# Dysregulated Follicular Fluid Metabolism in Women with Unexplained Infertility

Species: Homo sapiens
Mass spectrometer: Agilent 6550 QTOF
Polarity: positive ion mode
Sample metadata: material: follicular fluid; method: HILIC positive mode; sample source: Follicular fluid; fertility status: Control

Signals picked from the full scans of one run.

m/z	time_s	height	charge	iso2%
423.2214	158	4.1e3	-	-
374.1100	158	3.9e3	1	-
707.4837	158	3.7e3	-	-
212.0934	158	3.4e3	-	-
204.0664	158	3.3e3	-	-
222.0822	158	3.3e3	-	-
354.1668	158	3.3e3	-	-
111.0786	158	2.8e3	-	-
311.1604	158	2.7e3	-	-
764.5311	158	2.5e3	-	-
147.0535	158	2.3e3	-	-
380.1841	158	2.0e3	-	-
581.5668	158	2.0e3	-	-
218.0835	158	1.9e3	-	-
126.0541	158	1.9e3	-	-
205.0947	158	1.8e3	-	-
382.1969	158	1.5e3	-	-
183.0740	158	1.4e3	-	-
494.2592	158	1.3e3	-	-
168.0745	158	1.2e3	-	-
346.1399	158	1.2e3	-	-
139.0484	158	1.2e3	-	-
278.0425	158	1.1e3	-	-
524.8490	158	1.1e3	-	-
419.1907	158	1.1e3	-	-
214.2504	158	1.1e3	-	-
795.4508	158	8.9e2	-	-
172.1309	161	7.0e3	-	-
201.1001	161	6.9e3	1	-
352.1859	161	5.0e3	-	-
309.1450	161	2.6e3	-	-
230.1725	161	2.5e3	-	-
609.5981	161	2.0e3	-	-
355.1648	161	1.5e3	-	-
318.1449	161	1.5e3	-	-
326.1715	161	1.4e3	-	-
366.1724	161	1.3e3	-	-
638.6136	161	1.3e3	-	-
254.1380	161	1.2e3	-	-
123.0533	161	1.2e3	-	-
